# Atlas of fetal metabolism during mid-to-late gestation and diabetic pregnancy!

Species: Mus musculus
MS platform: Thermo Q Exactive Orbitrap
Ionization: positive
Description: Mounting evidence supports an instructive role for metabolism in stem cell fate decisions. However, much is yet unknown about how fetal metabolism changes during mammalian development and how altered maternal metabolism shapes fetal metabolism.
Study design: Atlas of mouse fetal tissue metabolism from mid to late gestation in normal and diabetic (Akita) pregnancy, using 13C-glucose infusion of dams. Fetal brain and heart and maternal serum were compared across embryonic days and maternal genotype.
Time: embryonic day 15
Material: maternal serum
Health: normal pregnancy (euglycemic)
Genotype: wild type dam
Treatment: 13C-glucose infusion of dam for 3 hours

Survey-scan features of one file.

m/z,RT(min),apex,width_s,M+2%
174.076,4.04,5.8e4,89,-
158.169,4.04,4.9e4,32,-
190.086,4.04,4.8e4,25,-
114.083,4.04,4.8e4,19,-
215.094,4.04,4.4e4,99,-
472.180,4.04,4.1e4,22,-
355.092,4.04,3.8e4,22,-
107.049,4.04,3.7e4,22,-
177.112,4.04,3.6e4,96,-
212.137,4.04,3.3e4,35,-
91.054,4.04,3.1e4,29,-
152.037,4.04,3.1e4,35,-
175.107,4.04,3.0e4,68,-
207.112,4.04,2.9e4,25,-
77.038,4.04,2.9e4,16,-
245.076,4.04,2.7e4,19,-
282.328,4.04,2.6e4,19,-
425.224,4.04,2.4e4,19,-
158.145,4.04,2.3e4,19,-
175.079,4.04,1.9e4,23,-
206.067,4.04,1.8e4,74,-
329.142,4.04,1.7e4,29,-
213.159,4.04,1.5e4,55,-
114.055,4.10,3.4e5,42,-
166.028,4.10,3.0e5,16,-
166.110,4.10,2.9e5,25,-
404.217,4.10,1.8e5,25,-
149.059,4.10,1.2e5,25,-
166.095,4.10,1.2e5,22,-
186.112,4.10,1.0e5,73,-
166.057,4.10,1.0e5,22,-
114.081,4.10,9.2e4,39,-
212.084,4.10,9.0e4,86,-
166.100,4.10,7.6e4,29,-
301.138,4.10,7.6e4,32,-
211.128,4.10,6.8e4,32,-
166.050,4.10,5.8e4,35,-
158.064,4.10,5.7e4,32,-
336.191,4.10,4.4e4,29,-
244.063,4.10,4.2e4,19,-
120.046,4.10,4.0e4,22,-
120.077,4.10,3.4e4,16,-
314.159,4.10,2.8e4,22,-
327.154,4.10,2.6e4,13,-
152.070,4.10,2.5e4,22,-
548.295,4.10,2.5e4,13,-
193.133,4.10,2.4e4,77,-
437.169,4.10,2.2e4,19,-
276.143,4.10,1.9e4,25,-
162.076,4.15,3.7e5,38,-
166.142,4.15,2.5e5,22,-
302.159,4.15,1.1e5,19,-
212.011,4.15,8.5e4,28,-
150.076,4.15,8.2e4,28,-
338.086,4.15,8.0e4,41,-
446.217,4.15,6.7e4,16,-
125.071,4.15,6.0e4,136,-
240.142,4.15,5.6e4,114,-
406.132,4.15,5.1e4,16,-
269.074,4.15,4.2e4,35,-
413.122,4.15,3.6e4,42,-
171.137,4.15,3.6e4,76,-
144.080,4.15,3.2e4,25,-
382.199,4.15,3.0e4,125,-
247.092,4.15,2.9e4,25,-
252.143,4.15,2.9e4,80,-
324.128,4.15,2.8e4,35,-
95.061,4.15,1.6e4,39,-
119.070,4.20,2.7e5,22,-
166.063,4.20,2.6e5,19,-
252.124,4.20,1.2e5,22,-
258.080,4.20,1.1e5,25,-
298.166,4.20,9.6e4,22,-
159.062,4.20,8.4e4,19,-
281.139,4.20,7.9e4,22,-
101.060,4.20,7.5e4,22,-
241.106,4.20,5.6e4,55,-
178.086,4.20,3.9e4,35,-
316.136,4.20,2.9e4,32,-
255.134,4.20,2.9e4,19,-
781.253,4.20,2.8e4,22,-
184.117,4.20,2.7e4,25,-
201.052,4.20,2.7e4,32,-
401.247,4.20,1.9e4,77,-
254.140,4.25,1.9e5,19,-
369.346,4.25,1.4e5,16,-
88.054,4.25,1.4e5,16,-
250.104,4.25,1.3e5,25,-
299.163,4.25,1.2e5,13,-
212.062,4.25,1.1e5,71,-
208.098,4.25,6.8e4,19,-
253.143,4.25,5.4e4,16,-
237.113,4.25,5.3e4,19,-
210.114,4.25,5.2e4,16,-
194.048,4.25,4.8e4,35,-
330.059,4.25,3.7e4,32,-
478.145,4.25,2.7e4,38,-
240.108,4.31,3.2e5,41,-
88.084,4.31,1.4e5,13,-
88.098,4.31,1.2e5,16,-
